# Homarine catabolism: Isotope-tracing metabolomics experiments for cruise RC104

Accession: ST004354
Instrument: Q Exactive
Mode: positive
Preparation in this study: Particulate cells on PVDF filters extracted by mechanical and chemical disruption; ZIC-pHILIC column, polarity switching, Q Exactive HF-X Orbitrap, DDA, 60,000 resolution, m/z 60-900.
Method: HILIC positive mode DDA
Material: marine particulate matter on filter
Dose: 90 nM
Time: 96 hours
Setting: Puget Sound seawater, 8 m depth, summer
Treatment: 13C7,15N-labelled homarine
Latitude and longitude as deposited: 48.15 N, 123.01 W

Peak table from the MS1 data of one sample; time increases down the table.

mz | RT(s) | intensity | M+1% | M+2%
232.0040 | 728 | 1.0e4 | - | -
256.2631 | 728 | 9.5e3 | - | -
63.0641 | 728 | 7.7e3 | - | -
194.0844 | 729 | 7.1e4 | - | -
233.0380 | 729 | 6.1e4 | 13 | 24
338.1817 | 729 | 3.6e4 | - | -
253.0862 | 729 | 2.9e4 | - | -
198.0524 | 729 | 2.9e4 | - | -
131.0339 | 729 | 2.7e4 | - | -
105.0679 | 729 | 2.7e4 | - | -
117.0660 | 729 | 2.4e4 | - | -
101.0600 | 729 | 2.2e4 | - | -
82.0657 | 729 | 2.2e4 | - | -
396.3942 | 729 | 1.6e4 | - | -
192.0240 | 729 | 1.5e4 | - | -
98.0716 | 729 | 1.3e4 | - | -
338.0498 | 729 | 9.8e3 | - | -
172.0602 | 729 | 8.9e3 | - | -
290.2685 | 729 | 7.9e3 | - | -
388.1808 | 731 | 5.9e4 | 20 | -
381.0789 | 731 | 5.2e4 | - | -
85.0289 | 731 | 4.2e4 | - | -
308.0399 | 731 | 4.0e4 | - | -
80.0500 | 731 | 3.9e4 | - | -
292.0624 | 731 | 3.8e4 | 28 | 26
89.1077 | 731 | 3.4e4 | - | -
339.0645 | 731 | 2.6e4 | - | -
385.0851 | 731 | 2.2e4 | - | -
249.0155 | 731 | 1.6e4 | - | -
234.0721 | 731 | 1.5e4 | - | -
307.0059 | 731 | 1.4e4 | - | -
250.0506 | 731 | 1.2e4 | - | -
169.0404 | 731 | 9.0e3 | - | -
308.1158 | 732 | 7.7e4 | 17 | -
268.0600 | 732 | 5.6e4 | - | -
229.0666 | 732 | 3.7e4 | - | -
131.0468 | 732 | 3.2e4 | - | -
153.0770 | 732 | 3.1e4 | - | -
333.0600 | 732 | 2.3e4 | - | -
188.0667 | 732 | 2.1e4 | - | -
85.0419 | 732 | 2.0e4 | - | -
319.0800 | 732 | 1.8e4 | - | -
234.0768 | 732 | 1.6e4 | - | -
99.0556 | 732 | 1.2e4 | - | -
359.0235 | 732 | 1.1e4 | - | -
187.1262 | 732 | 8.9e3 | - | -
95.0859 | 732 | 8.8e3 | - | -
127.0866 | 732 | 8.6e3 | - | -
543.1314 | 732 | 8.3e3 | - | -
527.1576 | 733 | 6.2e4 | 25 | -
409.1100 | 733 | 4.6e4 | 23 | -
217.0600 | 733 | 2.7e4 | - | -
206.0772 | 733 | 2.3e4 | - | -
361.1824 | 733 | 2.2e4 | - | -
291.0283 | 733 | 2.2e4 | - | -
275.0984 | 733 | 1.5e4 | - | -
245.0615 | 733 | 1.3e4 | - | -
112.0759 | 733 | 1.3e4 | - | -
131.0815 | 733 | 1.2e4 | - | -
270.1478 | 733 | 1.1e4 | - | -
221.0881 | 733 | 1.1e4 | - | -
279.1586 | 733 | 1.0e4 | - | -
139.0715 | 733 | 9.5e3 | - | -
141.0063 | 735 | 6.4e4 | - | -
180.0616 | 735 | 4.4e4 | 16 | -
95.0495 | 735 | 3.6e4 | - | -
284.1964 | 735 | 2.7e4 | - | -
103.0586 | 735 | 2.5e4 | - | -
210.0970 | 735 | 1.9e4 | - | -
272.1713 | 735 | 1.6e4 | - | -
376.1444 | 735 | 1.6e4 | - | -
332.1447 | 735 | 1.4e4 | - | -
215.0883 | 735 | 1.3e4 | - | -
150.0606 | 735 | 1.2e4 | - | -
107.0535 | 735 | 1.0e4 | - | -
159.0077 | 735 | 7.7e3 | - | -
219.0972 | 736 | 4.7e4 | - | -
106.0865 | 736 | 3.4e4 | - | -
220.0807 | 736 | 2.0e4 | - | -
223.0499 | 736 | 1.5e4 | - | -
66.0345 | 736 | 1.4e4 | - | -
426.1363 | 736 | 1.2e4 | - | -
145.1334 | 736 | 1.0e4 | - | -
510.0736 | 738 | 1.4e4 | - | -
273.1263 | 738 | 1.1e4 | - | -
147.0076 | 738 | 9.7e3 | - | -
198.0103 | 739 | 3.8e4 | - | -
341.0382 | 739 | 3.7e4 | - | -
106.0528 | 739 | 1.4e4 | - | -
504.0686 | 739 | 1.4e4 | - | -
319.0688 | 739 | 1.3e4 | - | -
488.1027 | 739 | 1.1e4 | - | -
338.0995 | 739 | 1.1e4 | - | -
159.0302 | 739 | 9.9e3 | - | -
172.1523 | 739 | 8.9e3 | - | -
135.1016 | 739 | 7.9e3 | - | -
212.0570 | 740 | 2.8e4 | - | -
338.0911 | 740 | 2.6e4 | - | -
331.0444 | 740 | 2.0e4 | - | -
158.1650 | 740 | 1.7e4 | - | -
